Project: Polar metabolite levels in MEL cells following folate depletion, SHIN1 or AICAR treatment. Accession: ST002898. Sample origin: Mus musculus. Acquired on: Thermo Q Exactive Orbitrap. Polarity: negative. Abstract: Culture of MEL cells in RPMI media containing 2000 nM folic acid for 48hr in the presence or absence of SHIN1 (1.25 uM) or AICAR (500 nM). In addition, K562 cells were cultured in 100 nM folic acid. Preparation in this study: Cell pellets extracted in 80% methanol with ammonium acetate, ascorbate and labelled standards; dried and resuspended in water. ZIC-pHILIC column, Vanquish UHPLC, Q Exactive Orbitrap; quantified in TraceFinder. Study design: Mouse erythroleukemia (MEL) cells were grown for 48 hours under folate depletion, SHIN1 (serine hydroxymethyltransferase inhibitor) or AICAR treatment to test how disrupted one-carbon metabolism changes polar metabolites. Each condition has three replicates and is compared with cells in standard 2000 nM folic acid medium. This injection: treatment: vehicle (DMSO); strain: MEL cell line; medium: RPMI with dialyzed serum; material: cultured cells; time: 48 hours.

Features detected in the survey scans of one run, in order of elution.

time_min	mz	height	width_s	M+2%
4.38	365.036	1.9e5	19	-
4.38	292.067	1.4e5	38	-
4.38	343.078	1.3e5	43	-
4.38	240.013	1.2e5	66	-
4.38	505.096	9.4e4	16	-
4.38	175.036	8.5e4	11	-
4.38	305.070	8.1e4	16	-
4.38	344.098	7.6e4	39	-
4.41	185.056	4.5e5	7	-
4.41	119.035	4.0e5	9	-
4.41	377.053	3.9e5	7	-
4.41	142.996	3.8e5	26	-
4.41	367.051	3.4e5	37	-
4.41	435.058	2.5e5	7	-
4.41	228.996	2.2e5	7	-
4.41	134.047	2.1e5	61	-
4.41	253.046	1.8e5	41	-
4.41	125.996	1.3e5	28	-
4.41	344.062	1.3e5	70	-
4.41	335.042	1.0e5	18	-
4.41	305.062	1.0e5	18	-
4.41	267.062	1.0e5	58	-
4.41	102.992	9.6e4	18	-
4.41	116.983	9.4e4	17	-
4.41	103.014	8.8e4	26	-
4.41	263.040	8.7e4	29	-
4.41	263.004	8.5e4	9	-
4.41	494.076	7.7e4	13	-
4.41	333.093	7.6e4	50	-
4.41	259.009	7.5e4	20	-
4.41	193.025	7.3e4	14	-
4.41	165.067	7.2e4	6	-
4.41	377.072	7.0e4	50	-
4.43	226.035	1.3e5	38	-
4.43	399.041	1.0e5	14	-
4.43	441.089	8.1e4	20	-
4.43	198.104	7.4e4	21	-
4.45	103.000	6.9e5	18	-
4.48	103.031	2.1e5	17	-
4.48	445.090	2.0e5	18	-
4.48	102.996	1.3e5	24	-
4.48	207.014	1.2e5	23	-
4.48	247.045	1.1e5	61	-
4.48	224.056	1.0e5	14	-
4.50	103.007	7.9e5	23	-
4.50	156.002	2.9e5	26	-
4.50	88.988	2.0e5	24	-
4.50	439.036	1.7e5	10	-
4.50	466.083	1.4e5	20	-
4.50	319.077	9.4e4	20	-
4.53	423.078	2.2e5	24	-
4.53	357.075	2.1e5	13	-
4.53	103.011	1.1e5	21	-
4.55	157.014	9.7e5	21	-
4.55	441.052	4.3e5	17	-
4.55	353.036	3.8e5	20	-
4.55	305.032	3.7e5	10	-
4.55	319.047	3.3e5	9	-
4.55	273.025	2.8e5	46	-
4.55	317.062	2.7e5	36	-
4.55	333.027	2.7e5	37	-
4.55	135.971	2.5e5	153	-
4.55	102.976	2.0e5	10	-
4.55	132.002	2.0e5	28	-
4.55	314.091	1.7e5	17	-
4.55	361.021	1.7e5	7	-
4.55	102.993	1.3e5	18	-
4.55	103.015	1.3e5	11	-
4.55	154.994	9.9e4	16	-
4.55	233.030	9.8e4	27	-
4.57	347.023	4.0e5	14	-
4.57	309.046	3.1e5	7	-
4.57	380.083	2.4e5	14	-
4.57	391.068	2.4e5	7	-
4.57	449.037	2.1e5	16	-
4.57	377.034	1.6e5	18	-
4.57	321.027	1.5e5	18	-
4.57	381.031	1.3e5	38	-
4.57	258.985	1.1e5	11	-
4.57	227.067	6.9e4	10	-
4.60	115.003	9.6e5	11	-
4.60	75.014	2.1e5	20	-
4.60	127.015	1.6e5	21	-
4.60	74.997	1.0e5	28	-
4.60	315.083	8.7e4	9	-
4.62	75.012	5.9e5	14	-
4.62	115.999	5.2e5	14	-
4.62	171.077	2.3e5	21	-
4.62	160.061	1.9e5	11	-
4.62	347.061	1.6e5	31	-
4.62	231.031	1.2e5	17	-
4.62	439.099	8.9e4	17	-
4.62	139.014	7.3e4	16	-
4.64	289.037	6.3e5	18	-
4.64	237.025	4.1e5	10	-
4.64	313.037	3.5e5	11	-
4.64	308.991	3.3e5	16	-
4.64	234.007	3.1e5	21	-
4.64	320.955	2.8e5	44	-
4.64	254.030	2.4e5	20	-
4.64	394.965	2.0e5	16	-
4.64	400.997	1.3e5	11	-
4.64	351.019	1.2e5	31	-
4.64	434.026	1.2e5	17	-
4.64	149.042	1.1e5	9	-
4.64	141.007	8.4e4	76	-
4.67	274.025	8.1e5	13	-
4.67	304.067	4.2e5	48	-
4.67	132.012	4.1e5	11	-
4.67	329.012	3.5e5	11	-
4.67	288.929	2.8e5	17	-
4.67	187.044	2.4e5	16	-
4.67	155.035	1.1e5	40	-
4.69	419.027	9.7e5	13	-
4.69	331.011	8.4e5	10	9
4.69	300.987	6.9e5	10	-
4.69	389.016	3.6e5	14	-
4.69	290.056	3.4e5	18	-
4.69	480.992	3.2e5	9	-
4.69	330.015	2.4e5	10	-
4.69	677.045	2.0e5	24	-
4.69	481.063	1.7e5	17	-
4.69	158.046	1.6e5	21	-
4.69	513.017	1.3e5	11	-
4.69	247.063	1.3e5	11	-
4.69	268.046	1.1e5	27	-
4.69	122.024	9.7e4	34	-
4.71	433.023	7.8e5	17	-
4.71	210.986	7.2e5	27	-
4.71	117.014	5.5e5	11	-
4.71	361.039	3.5e5	24	-
4.71	221.039	2.8e5	16	-
4.71	307.030	2.4e5	26	-
4.71	477.069	2.2e5	36	-
4.71	169.014	1.4e5	28	-
4.71	116.985	1.3e5	9	-
4.71	96.970	1.3e5	73	-
4.71	244.015	1.2e5	23	-
4.71	221.066	1.1e5	40	-
4.71	112.985	1.0e5	27	-
4.71	171.139	9.7e4	23	-
4.71	407.027	9.2e4	27	-
4.71	287.050	8.1e4	13	-
4.74	509.077	4.2e5	18	-
4.74	440.068	3.2e5	16	-
4.74	477.051	2.9e5	13	-
4.74	275.057	1.8e5	11	-
4.74	267.035	1.6e5	16	-
4.74	306.087	1.6e5	16	-
4.74	321.082	1.2e5	26	-
4.74	307.112	1.0e5	46	-
4.74	168.954	8.8e4	23	-
4.74	122.061	8.7e4	9	-
4.74	124.987	6.9e4	11	-
4.76	73.029	8.0e5	17	-
4.76	418.031	2.8e5	16	-
4.76	199.072	2.4e5	24	-
4.76	194.042	2.2e5	20	-
4.76	104.035	1.8e5	21	-
4.76	131.035	1.2e5	20	-
4.76	141.019	1.2e5	42	-
4.76	87.045	9.0e4	46	-
4.76	197.056	8.2e4	44	-
4.76	170.009	7.9e4	10	-
4.76	412.072	7.3e4	30	-
4.79	243.012	1.0e6	36	-
4.79	218.030	7.2e5	30	-
4.79	112.004	5.2e5	21	-
4.79	89.027	4.5e5	14	-
4.79	210.040	3.5e5	21	-
4.79	498.109	3.5e5	27	-
4.79	432.118	2.8e5	26	-
4.79	345.027	2.1e5	16	-
4.79	172.001	1.9e5	19	-
4.79	139.001	1.6e5	26	-
4.79	240.051	1.4e5	27	-
4.79	166.051	1.3e5	24	-
4.79	517.063	1.3e5	11	-
4.79	199.170	1.2e5	11	-
4.79	482.084	1.2e5	16	-
4.79	303.035	1.0e5	20	-
4.79	227.019	9.9e4	37	-
4.79	506.095	7.8e4	11	-
4.81	379.068	6.2e5	21	-
4.81	307.084	6.0e5	21	-
4.81	481.023	4.8e5	26	-
4.81	76.970	4.4e5	66	-
4.81	152.980	4.0e5	43	-
4.81	95.980	3.3e5	72	-
4.81	221.021	2.6e5	13	-
4.81	333.046	2.5e5	26	-
4.81	378.072	2.5e5	16	-
4.81	132.030	2.2e5	16	-
4.81	243.050	2.1e5	26	-
4.81	243.080	1.9e5	14	-
4.81	121.029	1.8e5	88	-
4.81	96.993	1.5e5	20	-
4.81	112.040	1.5e5	9	-
4.81	181.061	1.2e5	20	-
4.81	198.965	1.1e5	34	-
4.81	363.104	1.0e5	53	-
4.81	261.025	1.0e5	40	-
4.81	143.107	9.9e4	17	-
4.81	112.987	8.7e4	26	-
4.81	112.999	7.4e4	39	-
4.83	204.051	8.3e5	27	-
4.83	174.040	6.4e5	34	-
4.83	119.035	2.2e5	40	-
4.83	227.201	1.0e5	76	-
4.83	89.046	9.4e4	26	-
4.83	507.079	8.8e4	21	-
4.83	448.054	7.8e4	11	-
4.86	185.009	4.6e5	30	-
4.86	392.063	2.9e5	30	-
4.86	420.046	2.4e5	27	-
4.86	96.977	2.2e5	70	-
4.86	435.058	1.8e5	31	-
4.86	127.999	1.8e5	26	-
4.86	179.056	1.8e5	128	-
4.86	467.053	1.7e5	24	-
4.86	303.016	1.6e5	19	-
4.86	546.090	1.5e5	21	-
4.86	446.075	1.5e5	26	-
4.86	451.020	1.3e5	14	-
4.86	409.042	1.3e5	23	-
4.86	267.062	1.2e5	13	-
4.86	117.053	1.0e5	19	-
4.86	325.184	8.6e4	62	-
4.86	433.042	7.9e4	9	-
4.88	421.043	9.8e5	26	-
4.88	564.089	9.6e5	23	-
4.88	182.990	7.6e5	37	-
4.88	101.024	7.1e5	50	-
4.88	479.083	4.8e5	21	-
4.88	390.036	3.8e5	16	-
4.88	172.025	3.8e5	49	-
4.88	393.048	3.4e5	37	-
4.88	365.053	2.8e5	23	-
4.88	473.035	1.9e5	27	-
4.88	301.067	1.4e5	69	-
4.88	244.022	1.3e5	16	-
4.88	256.236	1.1e5	36	-
4.88	420.059	9.3e4	19	-
4.90	173.095	6.4e5	17	-
4.90	164.071	5.7e5	17	-
4.90	383.046	3.0e5	19	-
4.90	709.071	3.0e5	40	-
4.90	549.089	1.6e5	21	-
4.90	472.094	1.6e5	23	-
4.90	156.075	1.5e5	16	-
4.90	98.001	1.5e5	19	-
4.90	91.022	1.1e5	57	-
4.90	523.074	8.3e4	14	-
4.90	336.327	8.0e4	33	-
4.90	219.034	7.1e4	21	-
4.93	106.022	1.5e5	46	-
4.93	139.051	1.3e5	40	-
4.93	154.087	8.6e4	60	-
4.93	490.100	7.7e4	24	-
4.93	183.077	6.9e4	34	-
4.95	325.004	2.3e5	24	-
4.95	392.051	9.9e4	41	-
4.95	351.056	8.0e4	34	-
4.95	360.057	7.1e4	37	-
4.98	253.019	3.1e5	33	-
4.98	343.078	9.1e4	40	-
4.98	458.074	7.8e4	29	-
5.00	319.067	2.6e5	50	-
5.00	133.040	2.1e5	14	-
5.00	89.028	1.6e5	20	-
5.00	139.015	1.2e5	16	-
5.00	234.061	1.0e5	69	-
5.00	339.093	6.9e4	36	-
5.02	114.019	7.5e5	39	-
5.02	172.958	4.7e5	6	-
5.02	229.046	4.6e5	46	-
5.02	395.046	2.7e5	21	-
5.02	260.040	2.2e5	19	-
5.02	175.041	1.8e5	21	-
5.02	158.009	1.3e5	37	-
5.02	247.026	1.2e5	23	-
5.02	411.068	1.1e5	24	-
5.02	373.021	1.0e5	16	-
5.02	379.032	9.5e4	16	-
5.02	318.083	9.3e4	45	-
5.02	461.074	8.3e4	17	-
5.02	563.137	7.4e4	14	-
5.02	70.030	7.1e4	46	-
5.05	311.088	2.9e5	20	-
5.05	258.061	2.1e5	47	-
5.07	257.041	1.3e5	29	-
5.07	341.099	8.6e4	19	-
5.09	214.035	3.9e5	44	-
5.09	401.057	2.9e5	26	-
5.09	263.088	2.1e5	20	-
5.09	84.045	1.7e5	50	-
5.09	376.069	1.4e5	26	-
5.09	252.110	1.3e5	19	-
5.09	147.049	8.5e4	55	-
5.12	454.083	1.2e5	13	-
5.14	367.052	5.7e5	23	8
5.14	349.058	4.2e5	17	-
5.14	277.073	9.7e4	20	-
5.14	268.046	7.9e4	33	-
5.14	170.057	6.9e4	10	-
5.17	130.051	6.2e5	45	-
5.17	378.085	4.9e5	20	-
5.17	273.072	2.8e5	69	-
5.17	463.089	2.6e5	17	-
5.17	429.078	2.3e5	44	-
5.17	249.025	1.7e5	23	-
5.17	405.096	1.3e5	23	-
5.17	377.089	1.1e5	26	-
5.17	181.050	1.1e5	33	-
5.17	140.046	1.0e5	13	-
5.17	259.009	1.0e5	46	-
5.17	286.057	7.9e4	36	-
5.17	288.007	7.5e4	47	-
5.17	270.073	7.0e4	33	-
5.19	322.078	4.1e5	55	-
5.19	136.028	3.4e5	19	-
5.19	305.051	1.9e5	43	-
5.19	131.046	1.7e5	14	-
5.19	216.051	1.5e5	65	-
5.19	82.954	1.4e5	20	-
5.19	86.025	9.6e4	63	-
5.19	341.079	9.3e4	23	-
5.19	319.078	8.4e4	42	-
5.22	151.051	5.7e5	17	-
5.22	290.051	1.8e5	43	-
5.22	279.052	9.9e4	19	-
5.24	98.025	7.0e5	55	-
5.24	239.067	3.9e5	50	-
5.24	88.040	2.2e5	45	-
5.24	257.030	1.4e5	42	-
5.24	91.040	9.3e4	17	-
5.24	149.035	8.7e4	17	-
5.24	103.040	8.6e4	47	-
5.24	113.035	8.1e4	42	-
5.26	123.020	3.2e5	20	-
5.26	229.035	1.1e5	45	-
5.26	399.068	8.2e4	39	-
5.29	140.035	1.6e5	47	-
5.29	195.041	1.2e5	20	-
5.29	287.071	9.5e4	45	-
5.29	291.035	8.9e4	62	-
5.29	226.083	8.7e4	20	-
5.29	124.040	8.6e4	62	-
5.29	249.061	8.4e4	55	-
5.31	125.024	8.1e4	73	-
5.31	181.014	7.5e4	56	-
5.34	230.030	2.1e5	47	-
5.34	315.083	9.4e4	56	-
5.34	287.057	8.3e4	17	-
5.36	245.077	5.6e5	20	-
5.36	110.024	4.7e5	68	-
5.36	144.006	3.7e5	121	-
5.36	288.053	3.7e5	24	-
5.36	373.089	2.7e5	73	-
5.36	230.067	2.7e5	46	-
5.36	259.045	2.4e5	45	-
5.36	283.057	2.0e5	43	-
5.36	289.056	1.8e5	50	-
5.36	201.051	1.1e5	19	-
5.36	238.127	9.6e4	67	-
5.36	332.081	7.8e4	48	-
5.38	286.068	8.2e5	52	-
5.38	260.046	7.6e5	6	-
5.38	363.037	5.6e5	6	-
5.38	349.058	5.3e5	7	-
5.38	275.058	4.3e5	9	-
5.38	200.056	3.2e5	20	-
5.38	153.067	3.0e5	17	-
5.38	406.079	2.8e5	14	-
5.38	216.056	2.8e5	6	-
5.38	346.058	2.1e5	40	-
5.38	274.074	1.6e5	9	-
5.38	263.057	1.5e5	23	-
5.38	152.035	1.5e5	27	-
5.38	491.084	1.3e5	14	-
5.38	213.040	1.3e5	37	-
5.38	290.057	1.3e5	20	-
5.38	302.069	1.2e5	17	-
5.38	175.048	1.0e5	14	-
5.38	405.083	8.8e4	13	-
5.38	345.063	8.7e4	32	-
5.38	421.079	8.3e4	19	-
5.38	236.077	7.9e4	68	-
5.38	348.074	7.4e4	23	-
5.41	347.042	5.0e5	16	-
5.41	288.041	4.9e5	13	-
5.41	188.020	1.9e5	99	-
5.41	333.063	1.7e5	13	-
5.41	182.046	1.5e5	22	-
5.41	230.035	1.3e5	35	-
5.41	187.072	8.2e4	26	-
5.41	292.056	8.1e4	26	-
5.43	231.031	7.1e5	33	-
5.43	172.958	6.9e5	7	-
5.43	245.047	5.1e5	13	-
